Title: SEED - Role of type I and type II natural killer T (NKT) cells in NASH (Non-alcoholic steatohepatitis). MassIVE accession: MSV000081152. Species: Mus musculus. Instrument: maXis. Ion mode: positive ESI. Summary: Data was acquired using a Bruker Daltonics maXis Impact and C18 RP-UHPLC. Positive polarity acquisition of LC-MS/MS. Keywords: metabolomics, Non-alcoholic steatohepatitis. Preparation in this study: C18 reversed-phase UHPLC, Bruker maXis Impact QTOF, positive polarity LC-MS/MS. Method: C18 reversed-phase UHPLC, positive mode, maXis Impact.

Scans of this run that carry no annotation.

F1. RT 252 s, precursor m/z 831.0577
trace (below 10%):
829.4479; 387.1889; 373.1733; 70.0670; 116.0719; 166.0604; 185.1283; 239.1167; 828.4258; 120.0823; 180.1029; 138.0561; 136.0777; 229.1148; 820.4041; 247.1178; 468.2842; 303.1669; 144.0684; 709.3146; 300.1570; 110.0686; 258.1124; 550.2112; 186.0749; 226.1181; 828.3129
minor (10-30%):
470.2267; 126.0540; 204.0882; 235.1160; 86.0975; 246.1147; 207.1237; 157.1372
dominant (above 70% of base peak):
245.1139

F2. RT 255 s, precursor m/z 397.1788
trace (below 10%):
377.2805; 188.0693; 110.0672; 161.1027; 86.0950; 150.0924; 120.0823; 175.0756; 342.2529; 171.1186; 151.0745; 145.1016; 360.2517; 273.1271; 355.0779; 137.0828; 206.1619
minor (10-30%):
192.1407; 176.1097; 235.1512; 148.0776; 216.1423
dominant (above 70% of base peak):
234.1491

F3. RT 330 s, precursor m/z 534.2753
trace (below 10%):
512.2549; 411.2209; 446.2282; 482.2466; 495.3076; 531.3563; 532.3609; 467.2581; 135.1153; 484.2736; 175.1459; 199.1488; 399.3235
minor (10-30%):
481.2448; 466.2564; 483.2612; 511.2567; 429.2289; 448.2437; 445.2252; 493.2484; 464.2396
major (30-70%):
463.2364; 447.2409
dominant (above 70% of base peak):
465.2523

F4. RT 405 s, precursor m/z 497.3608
trace (below 10%):
439.3631; 109.1006; 149.1339; 184.0738
major (30-70%):
495.3069
dominant (above 70% of base peak):
497.3606

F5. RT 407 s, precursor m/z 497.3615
trace (below 10%):
215.1783; 135.1146; 184.0720; 245.1938; 121.1001; 457.3716
minor (10-30%):
495.3062; 495.3448
dominant (above 70% of base peak):
497.3575

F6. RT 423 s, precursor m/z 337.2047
trace (below 10%):
320.2015; 335.1877; 308.9073
major (30-70%):
319.1952
dominant (above 70% of base peak):
337.2062

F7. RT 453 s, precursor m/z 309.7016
trace (below 10%):
159.1172; 141.0228; 147.1177; 107.0848; 177.0451; 201.1600; 109.1028; 199.1224; 222.1525; 257.1706; 121.1006; 133.1030; 151.1115; 191.1090
minor (10-30%):
248.1625; 230.1493; 240.1586; 219.1378
dominant (above 70% of base peak):
239.1560

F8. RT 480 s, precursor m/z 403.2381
trace (below 10%):
346.1600; 200.1074; 341.1720; 164.1066; 360.1851; 343.1890; 332.1533; 305.1659; 348.1834
minor (10-30%):
374.1923; 347.1748; 173.0835; 359.1725; 333.1571; 216.1384; 387.2057; 345.1604; 198.0913; 189.1089; 176.1067; 187.0993; 214.1206; 229.1404; 319.1430; 331.1442; 212.1028; 389.2196; 201.1170
major (30-70%):
403.2357; 174.0910; 213.1149; 202.1220; 388.2138
dominant (above 70% of base peak):
373.1898; 188.1069; 228.1371

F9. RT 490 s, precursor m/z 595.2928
trace (below 10%):
566.2486; 580.2612; 449.2261
minor (10-30%):
535.2711; 536.2742
dominant (above 70% of base peak):
595.2917

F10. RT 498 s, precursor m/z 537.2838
trace (below 10%):
522.2637; 133.0853; 437.2743
minor (10-30%):
509.2903; 510.2934
dominant (above 70% of base peak):
537.2861

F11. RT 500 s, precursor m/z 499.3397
trace (below 10%):
484.3116; 497.3325; 242.1154; 328.2278; 485.3050; 218.1168; 374.2259; 463.3091; 497.2813; 481.3350
minor (10-30%):
373.2163
major (30-70%):
372.2159
dominant (above 70% of base peak):
499.3395

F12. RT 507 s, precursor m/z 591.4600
trace (below 10%):
505.2188; 321.2383; 460.2266; 565.2740; 589.3769; 487.2475; 492.2650; 294.2116
minor (10-30%):
534.2629; 293.2090
major (30-70%):
533.2546
dominant (above 70% of base peak):
591.4615

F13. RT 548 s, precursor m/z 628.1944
trace (below 10%):
429.0855; 341.0201; 149.0462; 372.1036; 167.0533; 358.0675; 226.0396; 373.0873; 360.0277; 331.1024; 282.0485; 287.0028; 430.0913; 267.9992; 207.0322; 91.0589; 297.0812; 445.1154; 446.1205; 625.0316
minor (10-30%):
225.0432; 357.0667; 359.0281; 281.0510; 266.9976; 371.1030; 224.0634; 300.0630; 286.0074; 73.0489; 301.0595
major (30-70%):
223.0627; 299.0631; 285.0113; 356.0676
dominant (above 70% of base peak):
355.0695

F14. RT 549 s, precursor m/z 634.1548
trace (below 10%):
632.4135; 73.0479; 285.0167; 300.0647
minor (10-30%):
358.0659; 357.0663; 356.0659; 301.0574; 373.0973; 225.0641
dominant (above 70% of base peak):
634.1533

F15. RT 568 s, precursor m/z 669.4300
trace (below 10%):
646.4196; 646.9339; 203.1256
minor (10-30%):
87.0431
dominant (above 70% of base peak):
669.4322

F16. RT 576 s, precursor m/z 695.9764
minor (10-30%):
145.0842; 693.4382; 117.0889
major (30-70%):
675.9628; 341.1922; 675.4389
dominant (above 70% of base peak):
87.0435

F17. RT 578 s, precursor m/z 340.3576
minor (10-30%):
88.0769
dominant (above 70% of base peak):
340.3572

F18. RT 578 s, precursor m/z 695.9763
minor (10-30%):
693.4742; 145.0831
dominant (above 70% of base peak):
87.0445

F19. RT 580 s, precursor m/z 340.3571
minor (10-30%):
88.0760
dominant (above 70% of base peak):
340.3588

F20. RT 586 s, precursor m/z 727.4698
trace (below 10%):
725.5019; 704.4559; 725.8196; 704.9747
minor (10-30%):
87.0444
dominant (above 70% of base peak):
727.4746

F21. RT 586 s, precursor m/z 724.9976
major (30-70%):
200.1198; 203.1312
dominant (above 70% of base peak):
87.0442

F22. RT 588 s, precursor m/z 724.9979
minor (10-30%):
203.1297; 533.3257
dominant (above 70% of base peak):
87.0449

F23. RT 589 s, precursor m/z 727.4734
trace (below 10%):
704.4861; 725.1502; 724.8098; 200.1182; 649.4160
minor (10-30%):
87.0448; 203.1251
dominant (above 70% of base peak):
727.4727

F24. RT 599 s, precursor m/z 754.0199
minor (10-30%):
417.2544; 203.1280
major (30-70%):
733.5001
dominant (above 70% of base peak):
87.0455

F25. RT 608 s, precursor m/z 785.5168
trace (below 10%):
341.1966; 203.1272; 261.1723; 783.8829; 115.0743; 783.5441; 533.3245; 783.1826
minor (10-30%):
87.0450
dominant (above 70% of base peak):
785.5176

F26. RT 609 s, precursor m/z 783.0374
minor (10-30%):
226.9491; 145.0831; 99.0774; 200.1252; 591.3758
major (30-70%):
203.1280
dominant (above 70% of base peak):
87.0446

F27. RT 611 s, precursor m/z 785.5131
trace (below 10%):
783.1850; 203.1280; 783.8542; 782.1891; 783.0264; 261.1674; 417.2495; 591.3859
minor (10-30%):
87.0440
dominant (above 70% of base peak):
785.5179

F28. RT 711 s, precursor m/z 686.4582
trace (below 10%):
87.0456; 90.9772
minor (10-30%):
226.9509; 158.9644
dominant (above 70% of base peak):
686.4554

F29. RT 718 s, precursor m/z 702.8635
trace (below 10%):
699.4559; 362.9253; 690.1367; 699.9720; 430.9174
minor (10-30%):
294.9402
major (30-70%):
158.9644
dominant (above 70% of base peak):
226.9513
